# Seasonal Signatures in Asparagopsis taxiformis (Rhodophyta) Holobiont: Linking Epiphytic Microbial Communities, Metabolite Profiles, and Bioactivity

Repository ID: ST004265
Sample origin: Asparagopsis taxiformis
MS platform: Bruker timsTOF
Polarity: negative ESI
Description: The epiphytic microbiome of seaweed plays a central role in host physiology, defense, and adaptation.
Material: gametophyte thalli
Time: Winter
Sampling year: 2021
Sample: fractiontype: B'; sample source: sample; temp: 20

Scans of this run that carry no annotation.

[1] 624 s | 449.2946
	433.261 689
	364.184 380
	363.184 999
	219.141 124

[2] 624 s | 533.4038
	475.504 15
	475.392 47
	474.389 308
	474.246 18
	473.385 999
	473.359 42
	459.085 16
	457.351 18
	219.089 21
	126.904 38
	124.923 16

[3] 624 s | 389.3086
	329.287 999

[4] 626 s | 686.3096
	642.580 152
	641.571 999
	476.282 99
	312.289 224
	126.906 200

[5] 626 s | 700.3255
	642.577 259
	642.555 97
	641.572 999
	540.273 65
	516.292 51
	497.282 45
	496.279 49
	476.274 87
	456.255 40
	386.206 51
	369.303 113
	313.295 63
	312.293 435
	255.232 49
	126.906 73

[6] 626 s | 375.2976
	281.245 999

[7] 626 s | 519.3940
	475.385 122
	474.387 557
	473.385 999
	459.330 127
	116.930 60
	112.983 84

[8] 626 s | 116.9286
	116.929 999
	100.927 396

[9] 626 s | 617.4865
	617.484 191
	603.457 108
	602.453 336
	601.450 899
	533.375 150
	532.374 418
	531.376 726
	365.182 87
	364.187 271
	363.185 999
	285.265 106
	284.268 145
	283.263 178

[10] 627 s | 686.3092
	642.578 608
	641.575 999
	496.276 227
	436.266 222
	312.287 227

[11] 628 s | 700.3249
	642.578 379
	641.575 999
	517.299 48
	516.294 54
	496.281 123
	457.273 56
	456.270 51
	456.264 44
	313.294 68
	313.287 100
	312.292 577
	255.233 57
	126.906 133

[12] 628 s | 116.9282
	116.928 999
	100.927 359

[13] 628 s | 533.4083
	533.405 18
	475.388 67
	474.387 391
	473.385 999
	457.349 37
	325.251 17
	298.116 19
	197.120 18
	126.906 44

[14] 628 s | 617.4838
	617.477 361
	603.458 110
	603.441 97
	602.449 338
	601.449 846
	533.381 185
	532.375 340
	531.371 828
	365.184 106
	364.187 259
	363.185 999
	283.264 223

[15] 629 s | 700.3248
	642.581 309
	641.572 999
	641.525 61
	516.284 43
	496.280 61
	476.279 48
	456.269 64
	313.299 63
	313.282 45
	312.290 490
	116.930 43

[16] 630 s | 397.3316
	397.332 212
	255.234 999

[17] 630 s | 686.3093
	642.578 340
	641.572 999
	496.277 183
	456.280 146
	312.292 569

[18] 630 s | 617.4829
	617.484 234
	603.455 122
	602.452 513
	602.396 74
	601.451 728
	533.375 165
	532.375 546
	531.374 689
	365.184 83
	364.186 409
	363.185 999
	363.154 81
	283.265 170
	141.964 103
	126.905 93

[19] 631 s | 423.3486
	423.347 224
	369.156 166
	365.285 551
	282.255 228
	281.250 999
	159.102 904
	126.905 253

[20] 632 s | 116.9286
	116.929 999

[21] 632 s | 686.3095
	642.579 442
	641.574 999
	312.292 507

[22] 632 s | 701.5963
	643.596 63
	643.572 186
	642.574 613
	642.525 39
	641.575 999
	616.278 37
	516.289 51
	497.284 37
	496.285 55
	476.276 46
	313.297 57
	312.292 239
	264.087 38
	255.232 44
	116.930 63

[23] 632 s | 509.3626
	126.904 999

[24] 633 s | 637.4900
	161.102 999

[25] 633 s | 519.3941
	475.392 115
	474.388 311
	473.385 999
	459.322 80
	457.345 80
	423.349 85
	282.254 73

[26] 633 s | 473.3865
	473.386 999
	457.366 62
	387.274 102
	219.088 142
	126.905 768

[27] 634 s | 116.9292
	116.929 999
	100.927 361

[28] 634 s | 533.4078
	533.401 21
	475.389 94
	474.387 313
	473.386 999
	457.357 16
	387.283 20
	312.294 16
	219.089 46
	126.905 28

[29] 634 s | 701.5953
	643.574 126
	642.578 506
	641.572 999
	540.270 36
	516.292 39
	497.282 37
	477.278 34
	476.279 34
	313.295 28
	312.290 91
	253.221 32
	228.053 31
	227.203 39
	126.906 72

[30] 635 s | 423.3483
	365.278 461
	365.170 134
	282.251 151
	281.248 999
	203.828 130
	159.101 172

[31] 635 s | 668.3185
	534.373 824
	533.361 999
	126.905 525
	116.929 711

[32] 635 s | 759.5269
	700.426 70
	699.497 125
	489.308 229
	463.293 282
	435.260 95
	365.233 74
	329.291 422
	284.267 202
	283.266 556
	258.843 72
	254.220 191
	253.216 982
	235.082 229
	228.203 204
	227.202 999
	199.170 125
	161.101 337
	117.925 72
	116.929 208

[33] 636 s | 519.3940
	475.380 89
	474.385 214
	473.384 999
	126.905 53

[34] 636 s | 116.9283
	116.929 999
	100.926 532

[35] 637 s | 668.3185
	533.356 674
	447.344 317
	365.166 479
	126.906 382
	116.928 999

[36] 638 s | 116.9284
	116.929 999
	100.927 279

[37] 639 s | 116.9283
	116.928 999
	100.927 410

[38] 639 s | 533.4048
	476.389 14
	475.385 67
	475.058 14
	474.387 434
	474.357 17
	473.386 999
	457.358 14

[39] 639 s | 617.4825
	617.485 242
	603.452 79
	602.451 281
	602.422 63
	601.452 999
	571.516 82
	533.378 67
	533.367 74
	532.373 237
	531.373 685
	364.188 207
	363.185 807
	284.269 99
	283.256 74
	126.906 77

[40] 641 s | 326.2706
	281.249 999

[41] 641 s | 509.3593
	126.905 999

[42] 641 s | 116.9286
	116.929 721
	100.926 999

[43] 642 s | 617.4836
	603.442 102
	602.453 296
	601.448 851
	570.511 109
	533.368 78
	532.379 518
	531.374 632
	365.187 102
	364.186 463
	363.185 999
	284.267 145
	126.906 115

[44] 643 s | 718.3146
	701.544 100
	672.430 89
	670.606 124
	313.294 316
	312.291 999
	126.906 111

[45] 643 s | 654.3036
	405.654 84
	329.249 80
	255.231 96
	169.089 109
	162.983 274
	126.902 96
	125.097 111
	112.985 999
	111.084 71

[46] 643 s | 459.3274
	459.327 999
	353.326 279
	179.035 215

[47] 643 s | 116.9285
	116.928 999
	100.926 799

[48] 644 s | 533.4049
	533.401 21
	475.381 67
	474.386 450
	473.422 14
	473.385 999
	402.340 12
	387.275 19
	227.198 16
	219.087 20
	126.904 39

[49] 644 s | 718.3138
	716.599 135
	453.335 105
	313.293 250
	312.292 999
	242.828 75
	236.867 81
	126.907 130

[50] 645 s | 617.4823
	617.482 315
	603.450 76
	602.452 201
	601.452 639
	533.367 141
	532.375 368
	531.372 723
	365.184 76
	364.187 197
	363.185 999
	283.264 49
	141.017 64
	112.985 63

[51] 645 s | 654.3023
	534.296 95
	500.372 77
	499.363 91
	416.231 57
	314.291 58
	313.300 105
	313.291 84
	312.291 439
	255.235 102
	171.103 60
	169.087 97
	163.986 152
	162.982 999
	125.099 98
	118.992 340
	112.986 247
